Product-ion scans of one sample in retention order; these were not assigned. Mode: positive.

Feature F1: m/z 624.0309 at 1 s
idx|mass/charge|I %
1|622.028|100
2|540.005|14
3|477.987|6
4|558.016|4
5|393.970|4
6|475.991|3

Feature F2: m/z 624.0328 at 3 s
idx|mass/charge|I %
1|622.028|100
2|540.005|11
3|477.988|5
4|558.016|4

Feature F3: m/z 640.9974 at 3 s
idx|mass/charge|I %
1|602.019|100
2|582.008|26
3|603.021|24
4|295.921|22
5|364.889|21
6|603.107|21
7|380.926|20
8|327.013|19
9|330.130|19
10|576.711|19
11|593.134|19
12|455.350|18
13|341.240|18
14|424.351|18
15|459.253|18
16|566.984|18
17|346.877|17
18|268.983|17

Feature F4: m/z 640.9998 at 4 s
idx|mass/charge|I %
1|602.012|100
2|637.966|25
3|518.014|23
4|603.021|22
5|414.913|18
6|289.977|17
7|455.994|16
8|604.028|16
9|470.409|15
10|500.254|15
11|182.925|14
12|524.411|14
13|507.949|14
14|342.208|14
15|130.156|13
16|359.172|13
17|541.010|13
18|328.992|13

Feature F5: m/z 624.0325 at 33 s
idx|mass/charge|I %
1|622.028|100
2|540.005|12
3|477.988|5
4|455.987|4
5|558.013|4
6|393.969|3
7|624.033|3

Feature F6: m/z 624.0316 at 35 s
idx|mass/charge|I %
1|622.029|100
2|540.005|11
3|477.989|5
4|558.015|4
5|393.970|3

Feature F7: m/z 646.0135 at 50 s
idx|mass/charge|I %
1|644.011|100
2|403.145|13
3|440.508|11
4|533.906|11
5|477.449|11
6|136.062|10
7|529.913|10
8|168.036|10
9|311.149|10
10|434.372|10
11|284.913|9
12|432.375|9
13|464.904|9
14|514.844|9
15|537.984|9
16|138.876|9
17|323.213|9
18|367.968|9

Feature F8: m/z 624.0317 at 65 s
idx|mass/charge|I %
1|622.029|100
2|540.005|13
3|477.988|6
4|558.016|4
5|475.992|3

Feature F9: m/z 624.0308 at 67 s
idx|mass/charge|I %
1|622.028|100
2|540.005|12
3|477.988|5
4|558.017|4
5|393.969|3

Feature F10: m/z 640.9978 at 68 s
idx|mass/charge|I %
1|602.020|100
2|541.991|22
3|582.023|20
4|603.021|19
5|300.982|14
6|540.004|13
7|637.960|13
8|381.836|12
9|568.995|12
10|204.971|12
11|266.921|12
12|309.963|12
13|371.960|12
14|402.150|12
15|522.012|12
16|324.219|11
17|365.414|11
18|347.192|11

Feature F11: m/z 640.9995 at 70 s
idx|mass/charge|I %
1|602.021|100
2|622.019|32
3|501.980|22
4|540.002|21
5|493.957|19
6|559.785|18
7|187.944|18
8|279.989|18
9|523.459|18
10|307.986|17
11|479.748|17
12|484.984|17
13|480.458|17
14|603.048|17
15|311.011|16
16|208.970|15
17|217.925|15
18|354.959|15

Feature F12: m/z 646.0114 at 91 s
idx|mass/charge|I %
1|644.009|100
2|646.013|14
3|412.355|11
4|420.849|11
5|547.660|10
6|575.617|10
7|69.003|9
8|499.876|9
9|341.200|8
10|530.783|8
11|344.320|8
12|583.008|8
13|428.836|8
14|438.900|8
15|525.378|8
16|430.895|8
17|284.124|7
18|526.322|7

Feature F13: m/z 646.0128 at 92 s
idx|mass/charge|I %
1|644.009|100
2|622.013|10
3|356.713|10
4|363.427|9
5|463.712|9
6|493.131|9
7|315.870|9
8|515.056|9
9|136.066|8
10|530.394|8
11|280.872|8
12|528.576|8
13|421.180|8
14|565.161|8
15|542.929|7
16|338.869|7
17|438.184|7
18|493.887|7

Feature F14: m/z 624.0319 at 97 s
idx|mass/charge|I %
1|622.028|100
2|540.006|13
3|477.988|5
4|558.015|4

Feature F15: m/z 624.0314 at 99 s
idx|mass/charge|I %
1|622.028|100
2|540.006|12
3|477.989|5
4|558.014|3
5|393.969|3

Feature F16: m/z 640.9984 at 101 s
idx|mass/charge|I %
1|602.018|100
2|603.023|33
3|638.003|33
4|483.342|30
5|518.999|28
6|519.982|27
7|477.989|27
8|308.916|26
9|483.001|26
10|398.948|25
11|402.937|25
12|404.845|25
13|538.021|25
14|309.144|24
15|348.406|24
16|148.043|24
17|336.011|24
18|455.987|23

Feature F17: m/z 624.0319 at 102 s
idx|mass/charge|I %
1|622.028|100
2|540.004|12
3|477.987|6
4|558.015|4
5|393.968|3

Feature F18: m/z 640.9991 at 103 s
idx|mass/charge|I %
1|602.022|100
2|603.022|27
3|540.002|23
4|518.011|18
5|617.943|18
6|517.996|18
7|519.997|17
8|473.959|17
9|348.001|16
10|299.999|16
11|582.014|16
12|640.999|15
13|165.948|15
14|469.425|14
15|252.927|14
16|295.191|14
17|123.008|13
18|517.955|13

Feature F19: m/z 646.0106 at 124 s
idx|mass/charge|I %
1|644.005|100
2|406.259|12
3|451.904|10
4|590.950|9
5|644.141|9
6|313.216|9
7|389.252|9
8|622.014|9
9|460.388|9
10|483.141|9
11|271.257|9
12|443.332|9
13|639.969|8
14|338.108|8
15|386.978|8
16|502.803|8
17|563.709|8
18|600.061|8

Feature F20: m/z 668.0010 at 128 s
idx|mass/charge|I %
1|622.027|100
2|623.035|16
3|623.022|15
4|540.005|7
5|558.016|5
6|477.989|4
7|476.006|3

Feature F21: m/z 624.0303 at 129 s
idx|mass/charge|I %
1|622.028|100
2|540.004|11
3|477.989|4
4|558.014|3

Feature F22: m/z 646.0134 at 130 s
idx|mass/charge|I %
1|644.010|100
2|491.757|11
3|491.007|10
4|136.062|8
5|386.035|8
6|478.041|8
7|395.378|8
8|518.770|8
9|417.130|8
10|215.146|7
11|511.197|7
12|532.394|7
13|295.199|7
14|341.089|7
15|471.199|7
16|442.401|7
17|473.816|7
18|540.974|6

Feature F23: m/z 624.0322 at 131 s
idx|mass/charge|I %
1|622.028|100
2|540.005|11
3|477.989|5
4|558.014|4

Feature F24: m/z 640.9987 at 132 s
idx|mass/charge|I %
1|602.019|100
2|603.023|37
3|405.854|25
4|640.997|25
5|619.969|23
6|461.007|23
7|387.930|22
8|372.966|20
9|352.149|20
10|247.903|18
11|448.669|18
12|331.962|17
13|534.168|16
14|617.974|16
15|209.039|16
16|350.940|16
17|540.004|16
18|562.014|16

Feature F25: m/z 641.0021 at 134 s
idx|mass/charge|I %
1|602.022|100
2|603.031|24
3|313.769|22
4|540.005|22
5|582.018|19
6|622.024|19
7|340.931|17
8|604.029|17
9|512.232|17
10|375.982|16
11|480.529|16
12|501.987|16
13|321.948|15
14|333.825|14
15|517.978|14
16|637.953|14
17|496.939|14
18|228.898|13

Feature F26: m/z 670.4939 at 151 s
idx|mass/charge|I %
1|622.026|100
2|623.029|34
3|624.029|19
4|415.985|11
5|602.023|9
6|354.945|8
7|555.476|8
8|549.236|8
9|456.005|8
10|451.752|7
11|314.902|7
12|541.010|7
13|393.972|7
14|519.174|7
15|621.515|7
16|413.961|7
17|423.487|7
18|478.015|7

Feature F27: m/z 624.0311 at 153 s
idx|mass/charge|I %
1|622.029|100
2|540.006|14
3|477.988|5
4|558.016|5
5|475.992|4
6|455.986|3
7|393.970|3

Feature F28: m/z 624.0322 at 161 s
idx|mass/charge|I %
1|622.028|100
2|540.004|12
3|558.014|4
4|477.988|4

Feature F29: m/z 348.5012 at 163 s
idx|mass/charge|I %
1|229.914|100
2|325.188|50
3|192.780|46
4|220.959|46
5|197.009|45
6|223.972|45
7|290.927|45
8|249.096|44
9|202.970|43
10|290.123|42
11|212.913|41
12|200.863|40
13|214.922|40
14|171.946|39
15|254.010|39
16|297.189|39
17|327.961|38
18|100.972|37

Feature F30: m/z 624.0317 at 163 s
idx|mass/charge|I %
1|622.028|100
2|540.006|12
3|558.015|5
4|477.989|5
5|475.993|3

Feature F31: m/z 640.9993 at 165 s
idx|mass/charge|I %
1|602.015|100
2|603.022|33
3|542.027|33
4|459.931|30
5|617.960|30
6|318.991|28
7|198.944|24
8|441.347|24
9|599.730|23
10|428.823|22
11|394.370|22
12|406.227|22
13|474.016|22
14|446.463|21
15|540.010|21
16|541.996|20
17|168.093|20
18|373.382|20

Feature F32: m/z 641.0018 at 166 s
idx|mass/charge|I %
1|602.019|100
2|582.004|32
3|540.000|16
4|517.990|15
5|558.021|15
6|576.692|15
7|538.009|15
8|635.771|15
9|450.302|14
10|288.992|14
11|371.974|14
12|554.107|14
13|565.062|14
14|505.154|14
15|562.006|13
16|454.204|13
17|521.980|13
18|192.040|12

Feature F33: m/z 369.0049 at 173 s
idx|mass/charge|I %
1|247.932|100
2|186.961|85
3|271.933|71
4|323.219|70
5|145.999|66
6|307.997|64
7|184.939|63
8|211.969|63
9|288.986|63
10|147.110|59
11|276.986|59
12|243.940|54
13|329.997|54
14|294.905|53

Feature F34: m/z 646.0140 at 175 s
idx|mass/charge|I %
1|644.007|100
2|196.060|16
3|486.283|11
4|404.949|10
5|541.280|9
6|576.258|9
7|565.738|9
8|152.060|9
9|211.985|9
10|539.369|9
11|250.017|9
12|537.199|9
13|304.914|8
14|218.131|8
15|280.849|8
16|379.715|8
17|445.908|8
18|621.326|8

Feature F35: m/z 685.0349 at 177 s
idx|mass/charge|I %
1|622.026|100
2|623.030|27
3|185.086|19
4|539.992|19
5|552.272|13
6|634.537|13
7|190.117|12
8|502.661|12
9|543.226|11
10|680.505|11
11|475.733|11
12|558.015|11
13|182.092|11
14|330.181|11
15|410.849|11
16|533.221|11
17|216.097|11
18|405.746|11

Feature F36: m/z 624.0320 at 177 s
idx|mass/charge|I %
1|622.028|100
2|540.003|12
3|477.989|5
4|558.015|4
5|475.992|4
6|455.985|3

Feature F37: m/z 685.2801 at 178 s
idx|mass/charge|I %
1|622.029|100
2|623.018|34
3|110.069|20
4|624.025|16
5|540.006|16
6|659.524|14
7|342.687|13
8|460.170|12
9|474.245|12
10|629.329|12
11|159.123|12
12|389.103|12
13|664.347|12
14|339.225|11
15|566.733|11
16|183.146|11
17|208.105|11
18|346.195|11

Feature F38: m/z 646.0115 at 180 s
idx|mass/charge|I %
1|644.006|100
2|410.841|11
3|474.822|11
4|643.664|11
5|342.248|11
6|375.276|11
7|378.301|10
8|482.817|10
9|524.708|10
10|429.462|10
11|637.307|10
12|617.770|10
13|282.128|10
14|455.193|10
15|385.273|10
16|350.836|9
17|209.088|9
18|475.004|9

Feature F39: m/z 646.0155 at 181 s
idx|mass/charge|I %
1|644.006|100
2|646.010|12
3|470.025|10
4|478.776|10
5|346.321|9
6|313.213|8
7|358.919|8
8|376.859|8
9|439.468|8
10|484.345|8
11|643.583|8
12|387.868|8
13|216.101|8
14|387.257|8
15|548.914|8
16|341.663|8
17|420.380|8
18|576.353|8

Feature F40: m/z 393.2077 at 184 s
idx|mass/charge|I %
1|393.209|100
2|329.010|8
3|307.135|7
4|288.988|6
5|309.157|6
6|270.974|6
7|186.099|5
8|300.993|5
9|206.921|5
10|149.024|5
11|232.927|5
12|316.936|5
13|375.957|5
14|130.996|5
15|245.933|5
16|254.925|5
17|329.177|4
18|149.945|4

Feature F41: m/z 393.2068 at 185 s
idx|mass/charge|I %
1|393.208|100
2|327.161|25
3|270.163|23
4|229.933|17
5|373.964|16
6|355.948|16
7|335.074|13
8|309.985|13
9|294.348|13
10|347.185|13
11|298.991|12
12|219.981|12
13|221.092|12
14|299.980|12
15|318.000|12

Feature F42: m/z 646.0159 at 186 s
idx|mass/charge|I %
1|644.006|100
2|604.099|11
3|158.972|10
4|297.001|10
5|483.497|10
6|524.238|10
7|646.010|10
8|458.788|9
9|328.841|9
10|295.952|9
11|571.728|9
12|578.898|9
13|298.123|9
14|397.224|9
15|459.769|9
16|602.024|9
17|193.092|9
18|544.099|9

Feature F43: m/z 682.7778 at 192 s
idx|mass/charge|I %
1|622.029|100
2|468.132|15
3|623.032|15
4|540.003|14
5|587.303|11
6|475.989|10
7|331.964|10
8|595.254|9
9|621.753|9
10|661.109|9
11|357.435|9
12|450.881|9
13|317.209|8
14|216.102|8
15|602.047|8
16|102.051|8
17|597.793|8
18|214.091|8

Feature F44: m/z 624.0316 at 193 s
idx|mass/charge|I %
1|622.028|100
2|540.004|12
3|477.989|5
4|558.014|4

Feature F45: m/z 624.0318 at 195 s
idx|mass/charge|I %
1|622.028|100
2|540.005|12
3|477.987|5
4|558.014|4
5|475.992|3

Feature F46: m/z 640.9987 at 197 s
idx|mass/charge|I %
1|602.017|100
2|540.008|30
3|619.954|28
4|582.008|23
5|603.026|20
6|622.015|20
7|604.070|20
8|381.836|19
9|565.005|18
10|288.069|18
11|405.233|18
12|205.113|18
13|498.964|18
14|404.821|17
15|571.095|17
16|155.082|17
17|631.013|17
18|233.924|17

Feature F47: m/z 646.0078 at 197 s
idx|mass/charge|I %
1|644.010|100
2|622.039|12
3|309.161|10
4|214.945|9
5|552.974|9
6|449.184|9
7|276.980|9
8|385.078|9
9|447.755|9
10|457.169|8
11|644.104|8
12|354.844|8
13|465.905|8
14|502.946|8
15|572.218|8
16|159.113|8
17|229.947|8
18|289.947|8

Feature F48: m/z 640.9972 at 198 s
idx|mass/charge|I %
1|602.022|100
2|637.978|25
3|538.003|22
4|455.975|20
5|493.471|12
6|539.997|12
7|211.105|12
8|383.888|12
9|155.898|11
10|418.232|11
11|583.028|11
12|594.822|11
13|532.831|11
14|210.914|11
15|290.934|11
16|631.013|11
17|190.906|11
18|351.881|11

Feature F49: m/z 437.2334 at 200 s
idx|mass/charge|I %
1|437.233|100
2|246.055|11
3|311.120|8
4|368.651|7
5|129.098|7
6|357.830|7
7|311.159|7
8|190.101|6
9|220.932|6
10|372.890|6
11|359.134|6
12|346.859|6
13|335.125|6
14|354.353|6
15|149.132|6
16|203.018|6
17|347.396|6
18|351.250|5

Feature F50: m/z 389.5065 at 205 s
idx|mass/charge|I %
1|149.021|100
2|274.927|73
3|309.940|70
4|125.990|57
5|375.961|55
6|387.265|54
7|265.003|52
8|117.034|51
9|298.006|51
10|338.005|50
11|220.959|50
12|224.917|50
13|280.969|50
14|286.986|50
15|175.008|49
16|105.071|48
17|371.969|47
18|376.967|47

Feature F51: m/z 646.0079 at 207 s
idx|mass/charge|I %
1|644.006|100
2|427.905|10
3|622.019|9
4|299.895|9
5|584.942|9
6|448.859|9
7|554.205|9
8|480.943|8
9|231.023|8
10|376.832|8
11|197.129|8
12|212.101|8
13|236.818|8
14|447.422|8
15|470.447|8
16|129.098|8
17|155.084|8
18|363.670|8

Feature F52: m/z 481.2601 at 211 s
idx|mass/charge|I %
1|481.261|100
2|462.748|11
3|158.123|10
4|444.174|10
5|341.193|9
6|129.100|8
7|333.862|8
8|308.857|8
9|382.179|8
10|238.156|7
11|363.022|7
12|438.738|7
13|476.458|7
14|156.085|7
15|184.066|7
16|378.077|7
17|403.233|7
18|372.890|7

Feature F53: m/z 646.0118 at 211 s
idx|mass/charge|I %
1|644.010|100
2|426.087|11
3|391.124|11
4|349.068|10
5|499.351|10
6|427.996|9
7|470.426|9
8|592.001|9
9|227.103|9
10|129.098|9
11|145.053|9
12|418.220|9
13|120.083|9
14|309.995|9
15|370.139|9
16|467.199|9
17|602.150|9
18|475.139|8

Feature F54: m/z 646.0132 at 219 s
idx|mass/charge|I %
1|644.009|100
2|359.255|18
3|216.102|12
4|503.308|12
5|622.062|12
6|485.787|12
7|525.022|11
8|352.112|11
9|646.010|11
10|614.810|10
11|638.217|10
12|446.922|10
13|578.400|10
14|642.326|10
15|183.152|10
16|474.267|9
17|583.331|9
18|262.141|9

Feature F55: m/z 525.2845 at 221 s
idx|mass/charge|I %
1|525.283|100
2|517.828|9
3|381.778|8
4|365.327|7
5|186.091|7
6|197.132|6
7|296.223|6
8|506.255|6
9|474.202|6
10|153.058|6
11|195.114|6
12|509.614|6
13|136.041|5
14|196.021|5
15|439.477|5
16|497.245|5
17|501.185|5
18|218.899|5

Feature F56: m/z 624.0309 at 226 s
idx|mass/charge|I %
1|622.028|100
2|540.005|11
3|558.014|5
4|477.988|5

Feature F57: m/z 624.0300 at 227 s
idx|mass/charge|I %
1|622.028|100
2|540.005|12
3|477.987|5
4|558.015|4
5|455.985|3

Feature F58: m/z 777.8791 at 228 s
idx|mass/charge|I %
1|227.066|100
2|133.059|59
3|316.115|53
4|387.151|50
5|199.075|32
6|288.119|31
7|298.098|27
8|245.076|27
9|143.117|27
10|244.092|26
11|317.120|26
12|388.143|25
13|187.073|23
14|258.111|23
15|707.918|21
16|286.094|19
17|349.153|18
18|262.102|17

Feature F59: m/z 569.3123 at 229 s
idx|mass/charge|I %
1|569.313|100
2|187.154|10
3|194.980|10
4|336.843|10
5|531.421|9
6|198.986|9
7|376.952|9
8|305.916|9
9|341.222|9
10|411.887|9
11|453.937|9
12|315.121|8
13|448.041|8
14|514.293|8
15|340.131|8
16|365.437|8
17|110.072|8
18|173.070|8

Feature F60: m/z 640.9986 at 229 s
idx|mass/charge|I %
1|602.017|100
2|540.010|24
3|622.031|17
4|393.961|16
5|582.017|15
6|435.418|15
7|438.805|15
8|603.027|15
9|455.992|14
10|585.246|14
11|635.932|14
12|507.545|14
13|393.927|14
14|419.866|14
15|592.703|14
16|578.089|13
17|374.155|13
18|102.053|13

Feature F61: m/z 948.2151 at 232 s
idx|mass/charge|I %
1|316.112|100
2|387.150|48
3|227.066|34
4|288.115|28
5|245.082|24
6|700.340|21
7|369.129|18
8|727.292|17
9|129.102|17
10|217.084|17
11|301.151|16
12|601.261|16
13|944.463|16
14|705.974|15
15|187.101|14
16|304.127|14
17|341.147|14
18|201.094|14

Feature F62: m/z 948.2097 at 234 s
idx|mass/charge|I %
1|316.113|100
2|387.147|67
3|227.072|39
4|245.077|34
5|317.122|22
6|288.115|21
7|622.010|20
8|133.059|18
9|129.102|18
10|219.127|17
11|143.118|17
12|159.112|16
13|357.183|16
14|855.846|16
15|485.276|15
16|258.112|13
17|736.313|13
18|472.263|12

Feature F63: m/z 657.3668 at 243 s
idx|mass/charge|I %
1|657.365|100
2|602.024|18
3|157.092|16
4|277.159|11
5|344.391|11
6|502.160|11
7|579.478|11
8|375.697|10
9|147.084|10
10|602.839|10
11|548.229|10
12|622.043|10
13|201.089|10
14|575.361|10
15|143.125|9
16|433.838|9
17|200.139|9
18|432.057|9

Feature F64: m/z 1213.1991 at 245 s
idx|mass/charge|I %
1|460.202|100
2|866.343|47
3|355.158|35
4|227.101|31
5|528.200|31
6|880.385|30
7|633.248|29
8|258.107|29
9|327.157|25
10|284.124|24
11|727.293|22
12|298.178|22
13|454.226|22
14|476.192|21
15|120.087|20
16|213.084|20
17|216.096|20
18|527.216|20

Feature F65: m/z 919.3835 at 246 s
idx|mass/charge|I %
1|213.086|100
2|460.191|70
3|326.165|67
4|196.060|52
5|454.227|52
6|183.146|51
7|101.069|36
8|359.199|35
9|919.380|35
10|235.101|34
11|185.091|33
12|102.055|33
13|298.176|31
14|231.093|30
15|284.124|29
16|327.118|29
17|227.108|29
18|437.202|28

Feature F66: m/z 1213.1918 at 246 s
idx|mass/charge|I %
1|460.202|100
2|326.169|52
3|866.344|48
4|454.228|38
5|355.159|32
6|880.384|31
7|227.104|27
8|762.337|26
9|798.336|25
10|865.891|25
11|879.879|25
12|399.146|25
13|129.063|23
14|820.361|23
15|826.350|23
16|872.394|23
17|880.852|23
18|816.372|22

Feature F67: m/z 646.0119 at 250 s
idx|mass/charge|I %
1|644.010|100
2|337.103|14
3|534.045|12
4|496.585|12
5|129.105|11
6|425.139|11
7|644.119|10
8|426.160|10
9|465.158|10
10|214.155|9
11|622.030|9
12|341.174|9
13|486.942|9
14|361.102|9
15|477.967|9
16|169.095|8
17|306.135|8
18|643.775|8

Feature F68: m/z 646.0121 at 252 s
idx|mass/charge|I %
1|644.007|100
2|496.886|13
3|622.014|13
4|602.067|12
5|591.774|12
6|129.105|12
7|285.121|11
8|541.239|11
9|514.786|11
10|580.216|11
11|546.758|11
12|268.922|10
13|339.214|10
14|444.926|10
15|427.202|10
16|614.239|10
17|483.212|10
18|371.174|10

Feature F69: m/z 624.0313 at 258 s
idx|mass/charge|I %
1|622.029|100
2|540.006|14
3|477.988|5
4|558.015|4

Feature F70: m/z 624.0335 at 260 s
idx|mass/charge|I %
1|622.029|100
2|540.005|12
3|477.987|5
4|558.014|4
5|624.033|3

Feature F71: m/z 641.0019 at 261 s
idx|mass/charge|I %
1|602.023|100
2|622.010|27
3|540.016|24
4|154.196|23
5|493.715|22
6|410.503|21
7|197.009|20
8|602.126|20
9|456.003|20
10|309.962|20
11|339.005|20
12|478.111|20
13|554.379|19
14|459.985|19
15|417.232|19
16|340.789|18
17|517.991|18
18|546.130|18

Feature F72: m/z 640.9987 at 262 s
idx|mass/charge|I %
1|602.017|100
2|622.023|27
3|603.012|19
4|582.028|17
5|518.005|16
6|120.076|15
7|328.008|14
8|308.934|14
9|298.223|14
10|557.777|14
11|284.107|13
12|528.865|13
13|401.700|13
14|432.483|13
15|637.973|13
16|410.156|13
17|546.707|13
18|136.053|13

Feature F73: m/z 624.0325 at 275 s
idx|mass/charge|I %
1|622.029|100
2|540.004|16
3|477.989|5
4|558.014|4
5|475.992|3

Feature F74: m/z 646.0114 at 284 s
idx|mass/charge|I %
1|644.011|100
2|129.096|15
3|421.196|14
4|587.308|13
5|551.318|12
6|416.675|12
7|385.004|12
8|455.903|12
9|420.262|11
10|350.944|11
11|100.074|11
12|410.156|11
13|526.282|11
14|232.936|10
15|522.731|10
16|570.283|10
17|454.260|10
18|327.679|10

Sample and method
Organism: Mus musculus
Acquired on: maXis
Preparation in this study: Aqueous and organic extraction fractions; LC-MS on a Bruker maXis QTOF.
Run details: extract: aqueous
Project: Mouse dataset
Accession: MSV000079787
